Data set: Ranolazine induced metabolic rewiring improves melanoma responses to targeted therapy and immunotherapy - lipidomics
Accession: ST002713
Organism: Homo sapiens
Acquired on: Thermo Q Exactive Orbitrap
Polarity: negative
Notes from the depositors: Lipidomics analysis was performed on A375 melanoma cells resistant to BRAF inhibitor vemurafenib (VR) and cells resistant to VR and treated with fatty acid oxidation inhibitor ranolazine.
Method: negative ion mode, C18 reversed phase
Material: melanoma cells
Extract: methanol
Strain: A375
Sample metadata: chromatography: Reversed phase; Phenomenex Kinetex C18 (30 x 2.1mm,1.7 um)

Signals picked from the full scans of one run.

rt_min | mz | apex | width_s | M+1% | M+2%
0.86 | 227.2073 | 6.4e3 | 3 | - | -
0.87 | 136.8905 | 1.4e5 | 42 | - | -
0.87 | 154.0500 | 1.3e4 | 75 | - | -
0.87 | 139.0390 | 1.2e4 | 51 | - | -
0.87 | 231.1242 | 1.1e4 | 52 | - | -
0.87 | 195.0656 | 8.0e3 | 3 | - | -
0.87 | 177.0661 | 7.3e3 | 4 | - | -
0.87 | 210.1131 | 6.3e3 | 3 | - | -
0.87 | 152.0343 | 8.7e3 | 4 | - | -
0.87 | 203.0292 | 8.0e3 | 8 | - | -
0.87 | 251.1290 | 7.9e3 | 4 | - | -
0.87 | 228.1238 | 7.3e3 | 4 | - | -
0.87 | 168.0770 | 7.0e3 | 4 | - | -
0.87 | 165.0548 | 6.4e3 | 3 | - | -
0.88 | 132.8990 | 2.3e4 | 26 | - | -
0.88 | 377.9143 | 7.8e3 | 5 | - | -
0.88 | 212.8491 | 1.2e4 | 30 | - | -
0.88 | 431.3005 | 8.6e3 | 5 | - | -
0.88 | 473.0553 | 7.8e3 | 3 | - | -
0.88 | 403.1969 | 7.7e3 | 6 | - | -
0.88 | 257.2126 | 7.0e3 | 3 | - | -
0.89 | 433.1494 | 2.0e4 | 14 | - | -
0.89 | 155.0816 | 2.0e4 | 37 | - | -
0.89 | 362.9700 | 1.3e4 | 9 | - | -
0.89 | 202.0981 | 1.3e4 | 32 | - | -
0.89 | 198.1130 | 1.1e4 | 34 | - | -
0.89 | 146.0812 | 9.3e3 | 14 | - | -
0.89 | 142.9431 | 9.3e3 | 3 | - | -
0.89 | 228.1603 | 8.2e3 | 34 | - | -
0.89 | 196.1085 | 8.2e3 | 9 | - | -
0.89 | 209.8494 | 7.4e3 | 7 | - | -
0.89 | 146.9677 | 7.3e3 | 5 | - | -
0.90 | 318.9807 | 4.2e4 | 9 | - | -
0.90 | 373.1301 | 1.2e4 | 10 | - | -
0.90 | 147.0189 | 9.2e3 | 48 | - | -
0.90 | 389.1824 | 7.3e3 | 2 | - | -
0.90 | 250.1198 | 6.8e3 | 4 | - | -
0.90 | 405.2859 | 6.0e3 | 4 | - | -
0.91 | 421.8653 | 8.9e3 | 11 | - | -
0.91 | 385.1871 | 6.8e3 | 4 | - | -
0.91 | 149.0710 | 4.4e4 | 41 | - | -
0.91 | 211.1084 | 2.6e4 | 46 | - | -
0.91 | 154.0863 | 2.2e4 | 50 | - | -
0.91 | 197.0927 | 2.0e4 | 44 | - | -
0.91 | 137.8907 | 1.8e4 | 38 | - | -
0.91 | 417.0597 | 1.6e4 | 3 | - | -
0.91 | 206.0930 | 1.5e4 | 23 | - | -
0.91 | 211.9289 | 1.0e4 | 30 | - | -
0.91 | 171.1130 | 8.3e3 | 3 | - | -
0.91 | 137.0596 | 8.0e3 | 3 | - | -
0.91 | 235.9611 | 7.6e3 | 2 | - | -
0.91 | 375.2034 | 7.3e3 | 7 | - | -
0.91 | 286.1666 | 7.3e3 | 4 | - | -
0.91 | 128.0705 | 6.3e3 | 3 | - | -
0.92 | 417.2446 | 1.7e4 | 4 | - | -
0.92 | 178.8582 | 1.7e4 | 42 | - | -
0.92 | 209.0929 | 9.0e3 | 3 | - | -
0.92 | 191.0820 | 8.8e3 | 11 | - | -
0.92 | 250.1560 | 8.6e3 | 4 | - | -
0.92 | 221.9576 | 8.2e3 | 5 | - | -
0.92 | 191.9832 | 5.8e4 | 78 | - | -
0.92 | 240.9683 | 1.5e4 | 82 | - | -
0.92 | 169.0610 | 1.1e4 | 24 | - | -
0.93 | 180.1023 | 1.1e4 | 16 | - | -
0.94 | 195.9052 | 1.5e4 | 29 | - | -
0.94 | 313.1298 | 6.7e3 | 7 | - | -
0.94 | 161.0347 | 6.5e3 | 2 | - | -
0.94 | 358.2245 | 6.0e3 | 2 | - | -
0.94 | 180.8588 | 2.5e4 | 34 | - | -
0.94 | 202.0289 | 1.0e4 | 4 | - | -
0.94 | 218.9988 | 9.2e3 | 42 | - | -
0.94 | 188.1286 | 7.9e3 | 13 | - | -
0.94 | 343.1396 | 7.4e3 | 5 | - | -
0.94 | 287.1867 | 6.9e3 | 5 | - | -
0.95 | 148.0758 | 9.3e3 | 40 | - | -
0.95 | 211.1448 | 8.4e3 | 6 | - | -
0.95 | 342.8961 | 7.0e3 | 3 | - | -
0.95 | 387.1664 | 6.0e3 | 3 | - | -
0.95 | 226.1447 | 5.7e3 | 3 | - | -
0.96 | 357.1347 | 6.2e4 | 13 | 24 | -
0.96 | 196.8943 | 2.0e4 | 33 | - | -
0.96 | 177.8593 | 1.8e4 | 39 | - | -
0.96 | 179.8595 | 1.1e4 | 33 | - | -
0.96 | 214.9055 | 1.1e4 | 7 | - | -
0.96 | 299.0266 | 7.6e3 | 9 | - | -
0.96 | 189.0300 | 6.9e3 | 3 | - | -
0.96 | 333.1558 | 6.9e3 | 8 | - | -
0.96 | 218.9581 | 6.5e3 | 3 | - | -
0.96 | 303.1452 | 6.4e3 | 4 | - | -
0.96 | 174.1128 | 6.1e3 | 4 | - | -
0.96 | 194.0816 | 6.4e3 | 2 | - | -
0.96 | 253.1081 | 6.3e3 | 2 | - | -
0.98 | 208.9499 | 1.9e4 | 49 | - | -
0.98 | 176.8582 | 1.1e4 | 42 | - | -
0.98 | 134.8957 | 9.7e3 | 26 | - | -
0.99 | 314.1976 | 8.4e3 | 32 | - | -
1.00 | 221.0668 | 9.8e3 | 36 | - | -
1.00 | 403.2704 | 8.1e3 | 4 | - | -
1.00 | 220.9599 | 6.4e3 | 8 | - | -
1.00 | 202.0256 | 3.3e4 | 87 | - | -
